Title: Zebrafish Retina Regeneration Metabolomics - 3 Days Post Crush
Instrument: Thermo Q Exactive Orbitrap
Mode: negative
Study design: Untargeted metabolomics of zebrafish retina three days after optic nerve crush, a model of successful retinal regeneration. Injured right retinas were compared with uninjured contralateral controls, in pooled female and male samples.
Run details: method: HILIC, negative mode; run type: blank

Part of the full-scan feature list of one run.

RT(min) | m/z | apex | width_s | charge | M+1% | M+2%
0.32 | 164.895 | 4.0e4 | 9 | - | - | -
0.34 | 158.960 | 3.9e4 | 8 | - | - | -
0.34 | 88.003 | 3.9e4 | 35 | - | - | -
0.36 | 133.016 | 6.3e4 | 9 | - | - | -
0.36 | 113.054 | 4.8e4 | 12 | - | - | -
0.36 | 158.893 | 4.5e4 | 13 | - | - | -
0.36 | 74.024 | 3.0e4 | 8 | - | - | -
0.38 | 187.884 | 4.2e4 | 8 | - | - | -
0.38 | 148.023 | 4.1e4 | 20 | - | - | -
0.38 | 178.062 | 3.0e4 | 18 | - | - | -
0.41 | 293.946 | 4.3e4 | 26 | - | - | -
0.41 | 153.030 | 3.1e4 | 10 | - | - | -
0.43 | 177.040 | 3.4e4 | 9 | - | - | -
0.43 | 163.003 | 3.2e4 | 8 | - | - | -
0.43 | 108.901 | 2.9e4 | 13 | - | - | -
0.46 | 166.014 | 1.3e5 | 6 | - | - | -
0.46 | 374.895 | 4.6e4 | 36 | - | - | -
0.46 | 243.010 | 4.1e4 | 12 | - | - | -
0.46 | 241.953 | 3.9e4 | 16 | - | - | -
0.46 | 130.095 | 3.8e4 | 12 | - | - | -
0.48 | 215.129 | 4.1e4 | 15 | - | - | -
0.48 | 105.045 | 3.8e4 | 13 | - | - | -
0.50 | 395.276 | 4.4e4 | 18 | - | - | -
0.50 | 163.039 | 4.0e4 | 17 | - | - | -
0.50 | 98.948 | 3.1e4 | 10 | - | - | -
0.52 | 94.004 | 4.9e4 | 62 | - | - | -
0.52 | 145.076 | 4.6e4 | 13 | - | - | -
0.52 | 187.061 | 3.6e4 | 7 | - | - | -
0.53 | 158.960 | 7.4e4 | 8 | - | - | -
0.53 | 341.825 | 2.8e4 | 6 | - | - | -
0.55 | 239.068 | 7.1e4 | 15 | - | - | -
0.55 | 339.797 | 5.0e4 | 14 | - | - | -
0.55 | 113.925 | 4.7e4 | 68 | - | - | -
0.55 | 192.970 | 4.2e4 | 7 | - | - | -
0.55 | 212.955 | 4.0e4 | 21 | - | - | -
0.55 | 238.836 | 3.9e4 | 16 | - | - | -
0.55 | 242.873 | 3.7e4 | 10 | - | - | -
0.55 | 185.932 | 3.1e4 | 9 | - | - | -
0.55 | 255.823 | 3.0e4 | 6 | - | - | -
0.57 | 88.987 | 4.1e4 | 29 | - | - | -
0.57 | 154.880 | 3.5e4 | 8 | - | - | -
0.57 | 101.923 | 3.4e4 | 16 | - | - | -
0.57 | 299.858 | 3.4e4 | 10 | - | - | -
0.59 | 147.029 | 1.2e5 | 13 | - | - | -
0.59 | 339.201 | 6.2e4 | 103 | - | - | -
0.59 | 176.082 | 4.1e4 | 9 | - | - | -
0.59 | 350.851 | 4.0e4 | 8 | - | - | -
0.59 | 171.027 | 3.6e4 | 7 | - | - | -
0.59 | 314.806 | 3.0e4 | 13 | - | - | -
0.60 | 164.895 | 3.7e4 | 35 | - | - | -
0.60 | 161.935 | 3.5e4 | 20 | - | - | -
0.62 | 311.169 | 1.5e5 | 23 | - | - | -
0.62 | 325.185 | 1.3e5 | 39 | - | - | -
0.62 | 297.154 | 1.2e5 | 5 | - | - | -
0.62 | 131.019 | 4.7e4 | 54 | - | - | -
0.62 | 235.122 | 4.4e4 | 43 | - | - | -
0.64 | 202.906 | 7.3e4 | 9 | - | - | -
0.64 | 113.035 | 4.8e4 | 25 | - | - | -
0.64 | 465.010 | 4.2e4 | 27 | - | - | -
0.64 | 166.050 | 3.6e4 | 16 | - | - | -
0.64 | 87.724 | 3.6e4 | 13 | - | - | -
0.64 | 205.135 | 3.3e4 | 20 | - | - | -
0.66 | 68.995 | 1.7e5 | 5 | - | - | -
0.66 | 147.029 | 1.1e5 | 9 | - | - | -
0.66 | 136.862 | 7.3e4 | 22 | - | - | -
0.66 | 239.872 | 4.3e4 | 18 | - | - | -
0.67 | 240.059 | 1.7e5 | 5 | - | - | -
0.67 | 158.944 | 7.3e4 | 21 | - | - | -
0.67 | 164.839 | 6.8e4 | 17 | - | - | -
0.67 | 226.109 | 4.8e4 | 40 | - | - | -
0.67 | 179.071 | 4.6e4 | 17 | - | - | -
0.69 | 389.292 | 1.3e5 | 12 | - | - | -
0.69 | 277.185 | 1.2e5 | 44 | - | - | -
0.69 | 291.201 | 1.0e5 | 24 | - | - | -
0.69 | 204.904 | 4.5e4 | 34 | - | - | -
0.69 | 134.917 | 4.5e4 | 5 | - | - | -
0.69 | 223.134 | 3.9e4 | 36 | - | - | -
0.69 | 169.050 | 3.9e4 | 8 | - | - | -
0.69 | 118.998 | 3.1e4 | 8 | - | - | -
0.71 | 192.066 | 1.0e5 | 4 | - | - | -
0.71 | 166.040 | 8.7e4 | 6 | - | - | -
0.71 | 172.830 | 3.6e4 | 9 | - | - | -
0.73 | 224.028 | 1.1e5 | 4 | - | - | -
0.73 | 277.016 | 1.0e5 | 4 | - | - | -
0.73 | 225.025 | 7.7e4 | 5 | - | - | -
0.73 | 264.161 | 4.1e4 | 15 | - | - | -
0.73 | 129.030 | 3.4e4 | 10 | - | - | -
0.74 | 82.953 | 1.3e5 | 5 | - | - | -
0.74 | 185.027 | 5.2e4 | 4 | - | - | -
0.74 | 136.040 | 4.2e4 | 6 | - | - | -
0.76 | 252.969 | 4.2e4 | 35 | - | - | -
0.76 | 110.024 | 3.4e4 | 16 | - | - | -
0.76 | 169.025 | 3.3e4 | 14 | - | - | -
0.76 | 161.893 | 3.1e4 | 10 | - | - | -
0.76 | 192.970 | 3.1e4 | 8 | - | - | -
0.78 | 299.027 | 1.4e5 | 5 | - | - | -
0.78 | 221.122 | 1.3e5 | 5 | - | - | -
0.78 | 330.166 | 3.5e4 | 9 | - | - | -
0.78 | 130.928 | 3.2e4 | 16 | - | - | -
0.80 | 243.010 | 4.4e4 | 12 | - | - | -
0.80 | 130.095 | 3.4e4 | 12 | - | - | -
0.80 | 88.987 | 3.3e4 | 13 | - | - | -
0.80 | 205.135 | 3.2e4 | 9 | - | - | -
0.81 | 356.172 | 1.9e5 | 5 | - | - | -
0.81 | 221.155 | 1.2e5 | 48 | - | - | -
0.81 | 202.906 | 8.8e4 | 32 | - | - | -
0.81 | 216.880 | 6.1e4 | 10 | - | - | -
0.81 | 148.095 | 5.6e4 | 63 | - | - | -
0.81 | 199.911 | 5.5e4 | 27 | - | - | -
0.81 | 341.825 | 4.8e4 | 17 | - | - | -
0.81 | 145.076 | 4.3e4 | 9 | - | - | -
0.81 | 286.884 | 4.2e4 | 8 | - | - | -
0.81 | 107.035 | 3.9e4 | 10 | - | - | -
0.81 | 172.939 | 3.7e4 | 35 | - | - | -
0.81 | 176.127 | 3.4e4 | 19 | - | - | -
0.83 | 236.106 | 1.8e5 | 5 | - | - | -
0.83 | 249.114 | 1.4e5 | 4 | - | - | -
0.83 | 309.171 | 1.3e5 | 5 | - | - | -
0.83 | 110.975 | 1.2e5 | 9 | - | - | -
0.83 | 378.193 | 9.8e4 | 7 | - | - | -
0.83 | 351.135 | 7.9e4 | 18 | - | - | -
0.83 | 136.862 | 5.3e4 | 12 | - | - | -
0.85 | 172.106 | 5.4e4 | 46 | - | - | -
0.85 | 100.003 | 5.1e4 | 109 | - | - | -
0.85 | 163.076 | 4.5e4 | 18 | - | - | -
0.85 | 207.114 | 3.2e4 | 6 | - | - | -
0.87 | 149.060 | 5.4e4 | 45 | - | - | -
0.87 | 163.911 | 4.2e4 | 10 | - | - | -
0.87 | 299.858 | 3.7e4 | 13 | - | - | -
0.87 | 170.090 | 3.7e4 | 9 | - | - | -
0.87 | 215.877 | 3.0e4 | 8 | - | - | -
0.88 | 221.082 | 1.5e5 | 5 | - | - | -
0.88 | 147.029 | 9.9e4 | 8 | - | - | -
0.88 | 164.839 | 6.2e4 | 10 | - | - | -
0.88 | 189.861 | 4.7e4 | 25 | - | - | -
0.88 | 215.017 | 4.0e4 | 32 | - | - | -
0.88 | 158.090 | 4.0e4 | 8 | - | - | -
0.88 | 204.924 | 3.8e4 | 8 | - | - | -
0.88 | 171.027 | 3.1e4 | 8 | - | - | -
0.90 | 278.995 | 1.7e5 | 4 | - | - | -
0.92 | 161.942 | 5.6e4 | 25 | - | - | -
0.92 | 141.936 | 4.9e4 | 34 | - | - | -
0.92 | 113.035 | 3.7e4 | 7 | - | - | -
0.92 | 177.913 | 3.0e4 | 13 | - | - | -
0.94 | 158.945 | 8.5e4 | 23 | - | - | -
0.95 | 178.844 | 2.3e5 | 4 | - | - | -
0.95 | 138.875 | 1.6e5 | 4 | - | - | -
0.95 | 136.877 | 1.5e5 | 5 | - | - | -
0.95 | 265.076 | 1.3e5 | 5 | - | - | -
0.97 | 395.276 | 5.5e4 | 6 | - | - | -
0.97 | 136.862 | 5.4e4 | 6 | - | - | -
0.97 | 87.019 | 4.2e4 | 10 | - | - | -
0.97 | 143.964 | 4.1e4 | 17 | - | - | -
0.99 | 210.842 | 5.4e4 | 28 | - | - | -
0.99 | 154.880 | 4.9e4 | 10 | - | - | -
0.99 | 134.917 | 4.9e4 | 49 | - | - | -
0.99 | 168.836 | 4.7e4 | 30 | - | - | -
0.99 | 187.061 | 3.5e4 | 15 | - | - | -
0.99 | 125.024 | 3.1e4 | 18 | - | - | -
1.00 | 147.029 | 1.1e5 | 12 | - | - | -
1.00 | 164.839 | 7.5e4 | 22 | - | - | -
1.00 | 169.025 | 4.8e4 | 24 | - | - | -
1.00 | 239.872 | 4.2e4 | 9 | - | - | -
1.00 | 172.830 | 3.8e4 | 10 | - | - | -
1.00 | 137.986 | 3.7e4 | 20 | - | - | -
1.00 | 221.182 | 3.5e4 | 6 | - | - | -
1.00 | 205.160 | 3.5e4 | 8 | - | - | -
1.00 | 238.836 | 3.1e4 | 10 | - | - | -
1.04 | 337.237 | 3.8e4 | 17 | - | - | -
1.04 | 207.114 | 3.8e4 | 15 | - | - | -
1.07 | 133.991 | 5.4e4 | 6 | - | - | -
1.09 | 133.016 | 5.1e4 | 9 | - | - | -
1.09 | 88.987 | 3.7e4 | 5 | - | - | -
1.09 | 135.030 | 3.3e4 | 9 | - | - | -
1.11 | 465.010 | 4.9e4 | 17 | - | - | -
1.11 | 158.947 | 4.2e4 | 7 | - | - | -
1.11 | 160.954 | 3.8e4 | 7 | - | - | -
1.11 | 130.095 | 3.8e4 | 17 | - | - | -
1.13 | 174.954 | 5.8e4 | 21 | - | - | -
1.13 | 138.970 | 3.8e4 | 24 | - | - | -
1.13 | 108.901 | 3.0e4 | 15 | - | - | -
1.13 | 341.825 | 3.0e4 | 9 | - | - | -
1.14 | 393.102 | 5.4e4 | 45 | - | - | -
1.14 | 243.010 | 5.0e4 | 27 | - | - | -
1.14 | 175.087 | 4.9e4 | 60 | - | - | -
1.14 | 350.851 | 4.8e4 | 59 | - | - | -
1.14 | 496.974 | 3.9e4 | 6 | - | - | -
1.14 | 158.090 | 3.6e4 | 13 | - | - | -
1.14 | 105.045 | 3.5e4 | 12 | - | - | -
1.14 | 339.797 | 3.5e4 | 23 | - | - | -
1.14 | 247.171 | 2.8e4 | 12 | - | - | -
1.16 | 281.249 | 1.6e5 | 179 | - | - | -
1.16 | 147.029 | 1.2e5 | 14 | - | - | -
1.16 | 163.896 | 4.8e4 | 91 | - | - | -
1.16 | 116.937 | 4.3e4 | 9 | - | - | -
1.16 | 113.054 | 3.2e4 | 9 | - | - | -
1.18 | 116.915 | 5.0e4 | 7 | - | - | -
1.18 | 498.971 | 3.3e4 | 9 | - | - | -
1.20 | 203.032 | 1.7e5 | 9 | - | - | -
1.20 | 178.988 | 6.4e4 | 6 | - | - | -
